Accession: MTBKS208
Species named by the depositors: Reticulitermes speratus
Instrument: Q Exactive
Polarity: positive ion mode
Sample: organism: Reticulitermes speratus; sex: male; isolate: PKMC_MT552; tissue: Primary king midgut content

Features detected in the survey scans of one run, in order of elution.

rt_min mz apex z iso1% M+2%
8.63 620.4371 1.7e5 1 36 -
8.72 576.4110 2.1e5 1 31 -
8.79 532.3847 1.6e5 1 41 -
8.86 488.3585 1.6e5 1 30 -
8.93 308.2793 8.3e5 1 14 -
8.93 291.2529 5.7e5 1 17 -
8.93 444.3321 1.6e5 - - -
8.97 247.2268 7.9e5 1 13 -
8.97 264.2533 4.8e5 1 13 -
8.97 400.3058 1.2e5 - - -
9.89 556.2883 1.0e5 - - -
10.02 403.2327 1.4e5 - - -
10.28 280.2635 2.8e5 1 15 -
10.28 298.2740 2.5e5 1 20 -
10.81 556.2885 1.0e5 1 26 -
10.89 372.3473 1.7e5 - - -
10.96 340.3937 1.4e6 1 26 4
11.88 289.9900 2.1e5 - - -
11.88 339.9038 1.1e5 - - -
12.03 278.2478 3.2e5 1 19 -
12.23 271.9164 1.2e5 - - -
12.26 506.2878 1.6e5 1 38 -
12.49 278.2478 1.4e5 1 26 -
12.49 312.9429 1.4e5 - - -
12.79 395.3996 1.1e5 - - -
12.79 438.3427 1.0e5 - - -
12.93 394.3164 1.1e5 1 28 -
13.01 336.3260 1.2e5 1 23 -
13.68 522.3558 1.3e5 1 31 -
13.80 275.2580 1.1e5 - - -
13.93 417.3476 1.1e5 1 26 -
14.11 336.3261 3.5e5 1 28 -
14.30 526.4316 1.3e5 - - -
14.44 482.4053 1.0e5 - - -
14.57 352.3209 3.2e5 1 24 -
14.70 379.0136 1.2e5 - - -
14.77 417.3478 1.1e5 - - -
14.80 280.2635 3.4e6 1 20 2
14.80 263.2369 3.1e5 1 25 -
14.80 297.2901 1.1e5 - - -
14.98 352.3209 1.1e5 - - -
15.17 508.3037 3.9e5 1 24 -
15.47 610.3354 1.5e5 1 35 -
15.55 280.2635 2.2e5 1 15 -
15.95 331.9739 1.1e5 - - -
16.44 223.1485 1.2e5 - - -
16.51 445.2882 3.9e5 2 37 -
16.51 610.3355 3.0e5 1 38 -
16.51 511.3277 1.6e5 2 49 -
16.51 251.1433 1.3e5 - - -
16.51 265.1953 1.3e5 - - -
16.51 403.2034 1.2e5 - - -
16.51 317.1496 1.2e5 - - -
16.55 654.3326 6.8e7 1 37 8
16.55 637.3054 1.5e7 1 34 7
16.55 675.2615 4.7e6 1 35 12
16.55 697.3633 3.3e6 1 40 8
16.55 659.2871 2.9e6 1 35 9
16.55 682.3634 2.7e6 1 42 10
16.55 700.3144 9.8e5 1 55 -
16.55 467.3014 4.8e5 1 19 -
16.55 668.3474 3.7e5 1 36 -
16.55 489.3146 2.9e5 2 57 -
16.55 581.2426 2.9e5 - - -
16.55 763.3708 1.6e5 - - -
16.55 781.3164 1.1e5 - - -
16.59 360.9904 2.8e5 1 14 -
16.62 452.2029 1.4e5 - - -
16.90 256.2634 3.9e5 1 19 -
17.35 354.3367 1.6e5 - - -
17.66 354.3366 6.2e5 1 23 3
17.66 336.3260 2.4e5 1 24 -
17.66 376.3186 1.0e5 1 32 -
17.70 676.4553 1.5e5 1 51 -
17.90 282.2791 1.2e7 1 19 2
17.90 563.5514 1.3e6 1 43 9
17.90 299.3057 2.1e5 1 20 -
17.90 265.2525 1.6e5 - - -
17.90 441.2536 1.1e5 - - -
17.90 366.2317 1.0e5 - - -
17.93 382.2037 1.2e5 - - -
18.67 610.3354 1.1e5 1 40 -
19.11 308.2946 1.8e5 1 21 -
19.21 610.3355 1.3e5 1 36 -
19.27 436.3785 1.2e5 - - -
19.64 228.1959 1.6e6 1 13 -
19.64 424.2824 4.7e5 1 21 -
19.64 408.3085 4.1e5 1 25 -
19.64 431.3845 4.0e5 1 27 -
19.64 271.2267 1.3e5 1 17 -
19.64 244.1908 1.3e5 - - -
19.64 226.1802 1.2e5 - - -
20.11 654.3324 2.8e5 1 29 -
20.11 338.3417 1.7e5 - - -
20.15 384.3472 2.5e5 1 27 -
20.43 534.3563 1.5e5 1 32 -
20.53 373.2881 1.6e5 1 22 -
20.65 334.3104 3.1e5 1 26 -
20.77 228.1958 9.0e5 1 15 -
20.77 244.1907 4.9e5 1 14 -
20.77 424.2823 4.0e5 1 23 -
20.77 408.3084 3.1e5 1 26 -
20.77 226.1802 1.2e5 - - -
20.80 431.3844 2.4e5 1 30 -
20.87 678.4709 1.0e5 - - -
21.03 334.3104 1.4e5 1 32 -
21.16 584.3325 1.5e5 1 34 -
21.18 562.3506 1.0e6 1 30 9
21.24 628.1953 1.2e5 1 45 36
21.42 471.3007 1.2e5 1 26 -
21.48 284.2948 1.2e6 1 19 2
22.09 310.3103 1.9e6 1 20 2
22.26 518.4055 1.1e5 - - -
22.32 902.3963 1.5e7 1 58 18
22.32 885.3678 4.7e6 1 57 19
22.32 923.3251 2.3e6 1 60 24
22.32 907.3508 2.0e6 1 69 19
22.32 930.4273 1.2e6 1 49 18
22.32 902.8977 5.0e5 1 33 -
22.32 1350.5335 2.1e5 - - -
22.32 904.8711 1.9e5 1 81 -
22.32 969.3217 1.8e5 1 45 -
22.32 1345.0779 1.2e5 - - -
22.32 915.8393 1.2e5 - - -
22.77 391.2843 7.4e6 1 27 4
22.77 429.2402 1.3e6 1 25 6
22.77 413.2661 1.2e6 1 31 6
22.79 436.3422 5.9e5 1 28 4
23.12 336.3260 2.2e6 1 24 3
23.12 319.2995 1.1e5 - - -
23.27 371.3156 1.8e5 1 23 -
23.76 336.3261 1.4e5 1 29 -
24.39 702.2142 1.3e5 1 57 55
24.53 325.2921 1.3e5 1 26 -
24.57 491.4572 1.8e5 1 40 -
24.67 519.4887 1.4e5 1 46 -
24.67 709.5367 1.4e5 1 53 -
25.05 638.3373 1.5e5 1 30 -
25.59 493.3502 2.3e5 1 38 -
25.59 312.3260 1.8e5 1 17 -
25.62 488.3948 1.7e6 1 28 6
25.62 509.3242 3.5e5 1 34 -
25.64 499.3322 1.4e5 1 39 -
25.64 327.2528 1.4e5 1 21 -
25.67 516.4262 1.3e5 - - -
25.67 518.3631 1.2e5 1 32 -
25.67 475.3578 1.1e5 1 23 -
25.80 491.4573 1.1e5 - - -
25.83 338.4132 1.1e5 - - -
25.83 279.0933 1.1e5 - - -
25.87 338.3418 7.7e7 1 25 3
25.87 675.6768 1.3e7 1 50 12
25.87 355.3682 2.2e6 1 23 -
25.87 321.3152 7.3e5 1 23 -
25.87 360.3235 4.0e5 1 17 -
25.87 445.2883 3.8e5 2 35 -
25.87 376.2976 3.5e5 1 26 -
25.87 497.3159 3.3e5 1 50 -
25.87 438.2664 2.9e5 1 20 30
25.87 490.2817 2.0e5 - - -
25.87 451.4259 1.4e5 - - -
25.87 362.9909 1.3e5 - - -
25.87 511.3681 1.3e5 - - -
25.87 303.3046 1.2e5 - - -
25.87 506.2557 1.1e5 - - -
25.87 463.3212 1.0e5 - - -
25.87 282.2791 1.0e5 - - -
25.90 422.2941 4.6e5 1 16 -
25.90 482.3520 2.5e5 - - -
25.90 338.3246 2.3e5 - - -
25.90 338.3750 1.0e5 - - -
26.12 419.3156 7.5e5 1 27 -
26.12 441.2977 1.8e5 1 31 -
26.12 714.5522 1.0e5 1 50 -
26.15 457.2716 1.8e5 - - -
26.25 492.4414 2.5e5 1 32 -
26.33 682.5258 1.9e5 1 47 16
26.48 817.5484 1.7e5 1 45 14
26.59 338.3417 7.4e5 1 20 2
26.88 414.4306 1.8e5 1 40 -
27.15 776.2334 1.1e5 - - -
27.51 492.4415 1.2e5 1 32 -
27.93 801.5534 7.7e5 1 54 15
27.93 822.4828 3.6e5 1 55 18
28.05 882.5714 1.5e5 1 54 14
28.53 840.5243 2.1e5 1 38 -
28.96 480.4048 1.5e5 1 31 -
28.99 444.4049 1.6e7 1 30 5
28.99 427.3782 1.1e7 1 29 4
28.99 449.3600 3.1e6 1 27 5
28.99 465.3342 2.9e6 1 29 6
28.99 511.3277 1.5e5 - - -
29.02 472.4361 1.3e6 1 27 6
29.02 315.2528 1.3e5 1 22 -
29.11 616.4785 5.4e5 1 36 8
29.14 462.1467 1.3e6 1 40 24
29.14 445.1201 2.5e5 1 35 22
29.14 637.4079 1.1e5 1 31 -
29.21 340.3574 3.6e5 1 23 -
29.21 447.3468 1.5e5 1 28 -
29.21 840.5241 1.3e5 1 53 -
29.29 366.3730 1.5e6 1 26 4
29.40 675.5439 1.0e5 1 39 -
29.50 850.2522 1.2e5 1 80 59
29.53 886.4011 7.8e6 1 58 20
29.53 869.3735 4.1e6 1 57 18
29.53 907.3300 3.9e6 1 55 21
29.53 891.3559 2.3e6 1 57 20
29.53 832.5708 1.3e5 1 50 -
29.56 914.4319 6.8e5 1 59 20
29.76 630.4944 1.3e6 1 37 8
29.76 573.9005 2.7e5 - - -
29.76 651.4236 2.2e5 1 32 12
29.76 635.4498 1.3e5 1 44 -
29.76 513.8426 1.3e5 - - -
29.80 616.4784 1.3e5 1 52 -
29.87 416.3886 1.5e5 1 31 -
30.36 531.4081 1.9e5 1 28 -
30.38 644.5101 1.7e6 1 41 10
30.38 665.4394 3.0e5 1 36 13
30.38 649.4654 1.8e5 1 34 -
30.42 483.3679 1.2e5 1 36 -
30.45 630.4945 2.1e6 1 40 9
30.45 658.5269 1.2e5 1 40 -
30.48 651.4237 4.8e5 1 35 13
30.48 635.4497 3.0e5 1 38 -
30.58 730.5389 1.6e5 1 41 11
30.76 808.5711 1.7e5 1 52 -
30.85 852.5608 1.5e5 1 41 -
31.02 658.5260 7.9e5 1 42 12
31.02 679.4551 1.3e5 1 42 -
31.04 644.5102 2.5e6 1 42 10
31.04 665.4395 4.6e5 1 38 12
31.04 649.4653 3.0e5 1 43 -
31.04 630.4945 2.8e5 - - -
31.04 902.5767 1.9e5 1 48 16
31.04 483.3679 1.2e5 1 37 -
31.17 878.5764 6.0e5 1 50 14
31.17 883.5317 1.8e5 1 46 15
31.17 701.5596 1.5e5 1 40 -
31.21 899.5029 1.2e5 1 51 -
31.30 756.5545 2.4e5 1 49 16
31.32 834.5863 3.0e5 1 50 19
31.43 744.5548 1.2e5 - - -
31.61 661.5286 1.7e5 1 45 -
31.63 808.5709 2.1e5 1 58 12
31.67 658.5260 1.7e6 1 44 10
31.67 679.4551 3.4e5 1 47 12
31.67 663.4809 1.7e5 1 46 -
31.67 497.3838 1.1e5 1 27 -
31.70 644.5101 1.5e6 1 42 9
31.70 665.4395 3.4e5 1 40 15
31.70 649.4652 2.2e5 - - -
31.73 782.5702 5.6e5 1 44 15
31.75 472.4363 1.1e5 1 29 -
31.79 787.5606 1.7e5 1 55 -
31.82 792.5403 2.6e5 1 47 -
31.91 834.5862 4.3e5 1 46 15
31.97 546.4520 2.3e5 1 40 -
32.00 644.5101 1.9e6 1 38 7
32.00 665.4395 4.5e5 1 40 11
32.00 649.4654 2.7e5 1 41 -
32.00 528.4178 2.1e5 1 56 -
32.00 567.3813 1.8e5 1 36 -
32.00 551.4075 1.3e5 1 44 -
32.03 706.5386 1.1e5 1 49 -
32.13 536.1659 6.4e6 1 49 31
32.13 703.5754 5.5e5 1 40 10
32.28 658.5260 1.5e6 1 39 10
32.28 679.4549 3.2e5 1 44 13
32.28 740.5231 2.5e5 1 40 17
32.28 663.4812 2.0e5 1 38 -
32.28 497.3835 1.1e5 1 28 -
32.40 732.5545 9.9e5 1 46 10
32.46 792.5394 3.3e5 1 57 12
32.49 645.5336 3.6e5 - - -
32.59 646.5371 1.4e5 1 28 -
32.78 880.5921 4.6e5 1 43 17
32.78 548.4678 1.7e5 1 44 -
32.78 885.5467 1.5e5 1 50 -
32.78 901.5189 1.0e5 - - -
32.82 720.5544 1.8e5 1 40 22
32.85 658.5261 9.2e5 1 39 9
32.85 679.4549 1.9e5 1 38 -
32.92 717.5911 1.3e5 - - -
32.96 698.5208 3.4e5 1 36 10
32.96 690.5073 2.3e5 1 46 12
32.99 719.4501 1.1e5 1 44 -
33.02 758.5703 2.8e6 1 49 12
33.02 904.5926 2.3e5 1 61 19
33.02 780.5521 1.4e5 1 52 -
33.09 668.6193 1.9e5 1 53 11
33.12 702.5884 2.5e5 1 50 -
33.12 724.5702 1.7e5 1 40 -
33.12 740.5457 1.2e5 1 37 37
33.18 746.5702 8.8e5 1 46 12
33.18 880.5922 7.2e5 1 51 16
33.18 885.5471 2.0e5 1 58 15
33.18 901.5188 1.7e5 1 47 17
33.27 808.5857 3.9e5 1 50 -
33.30 836.6016 3.3e5 1 42 16
33.34 789.5763 6.5e5 1 55 14
33.37 658.5261 1.1e6 1 38 7
33.37 794.5310 1.6e5 1 60 -
33.37 547.3999 1.4e5 1 39 -
33.37 810.5017 1.2e5 1 44 -
33.40 784.5860 1.1e7 1 48 14
33.40 806.5677 5.1e5 1 47 -
33.40 822.5419 3.6e5 1 45 -
33.40 679.4549 3.3e5 1 30 -
33.40 663.4811 1.5e5 1 55 -
33.44 803.5915 1.4e5 1 56 -
33.44 810.6009 1.4e5 1 39 -
33.54 705.5551 1.0e5 1 42 -
33.64 716.5231 4.9e5 1 47 11
33.64 788.5449 1.3e5 - - -
33.70 554.5147 1.1e5 1 33 -
33.73 729.5911 2.0e5 1 42 -
33.73 704.5232 1.2e5 1 39 12
33.76 766.5388 1.9e5 1 53 -
33.79 484.4517 1.6e5 1 46 -
33.79 698.5211 1.1e5 1 45 -
33.82 794.5555 2.8e5 1 42 15
33.92 836.6018 3.2e5 1 44 13
33.94 742.5391 5.2e6 1 46 12
33.94 764.5206 9.0e5 1 46 13
33.94 772.5859 7.8e5 1 48 12
33.94 780.4945 5.5e5 1 47 18
33.94 802.4769 1.8e5 1 33 -
33.94 786.5025 1.5e5 1 48 -
33.94 826.4922 1.5e5 1 49 -
33.94 909.5709 1.1e5 - - -
33.94 705.5546 1.1e5 1 37 -
34.01 888.6418 2.2e5 1 54 20
34.13 1194.8204 9.8e5 1 79 33
34.13 689.5596 2.2e5 1 44 16
34.17 1215.7497 3.0e5 1 82 38
34.30 810.6022 1.2e5 1 47 -
34.34 866.6127 1.6e5 1 64 -
34.34 849.5859 1.4e5 1 51 -
34.37 610.1845 1.9e6 1 53 39
34.40 794.5547 3.2e5 1 48 18
34.40 734.5702 3.0e5 1 53 11
34.44 730.5389 2.6e5 1 43 17
34.51 484.4516 3.7e5 1 39 -
34.59 731.6068 3.5e5 1 53 12
34.62 882.6078 2.8e5 1 52 20
34.68 760.5859 1.1e7 1 46 13
34.68 782.5678 5.8e5 1 46 12
34.68 798.5419 3.9e5 1 40 15
34.68 844.5377 1.0e5 1 50 -
34.78 730.5388 1.5e5 - - -
34.89 718.5386 3.8e5 - - -
34.92 576.4753 1.3e5 1 50 -
34.95 786.6019 4.5e7 1 49 13
34.95 808.5832 2.4e6 1 48 13
34.95 824.5574 2.2e6 1 47 19
34.95 538.5198 2.8e5 1 46 -
34.95 876.5718 2.4e5 1 59 24
34.95 673.5652 2.2e5 - - -
34.95 945.5764 1.7e5 1 62 -
34.95 886.5292 1.7e5 1 50 87
34.95 809.0838 1.6e5 - - -
34.95 805.5756 1.5e5 2 83 -
34.95 511.8295 1.0e5 - - -
34.95 560.5018 1.0e5 1 55 -
34.99 870.5545 3.3e5 1 57 19
34.99 786.6776 2.9e5 - - -
34.99 412.7774 2.5e5 2 74 -
34.99 797.5923 1.9e5 2 127 -
34.99 786.5406 1.9e5 - - -
34.99 892.5467 1.8e5 1 58 -
34.99 816.5705 1.4e5 2 84 -
34.99 885.5291 1.2e5 - - -
34.99 954.5163 1.1e5 1 36 -
34.99 924.4844 1.1e5 - - -
34.99 938.5428 1.0e5 1 74 -
35.03 908.5116 1.6e5 - - -
35.06 532.4731 2.3e5 1 42 -
35.06 553.4023 2.2e5 1 46 -
35.06 696.6506 1.5e5 1 69 -
35.06 537.4283 1.2e5 1 38 -
35.09 748.5856 3.0e5 1 49 -
35.13 791.5923 1.7e5 1 47 -
35.16 811.6032 1.2e5 - - -
35.20 740.5210 3.9e5 1 35 10
35.20 841.6521 1.8e5 1 47 15
35.20 862.5812 1.3e5 1 67 26
35.23 718.5389 2.0e6 1 44 12
35.23 756.4944 2.3e5 1 37 16
35.27 790.5600 1.6e5 - - -
35.30 745.6218 1.5e5 1 35 -
35.30 728.5593 1.4e5 1 63 -
35.33 686.5565 1.9e5 1 45 -
35.36 774.6015 2.6e6 1 47 12
35.36 625.4266 1.1e6 1 43 14
35.36 609.4525 7.0e5 1 38 -
35.36 707.4868 1.6e5 - - -
35.36 796.5839 1.4e5 - - -
35.40 587.4708 4.4e6 1 35 6
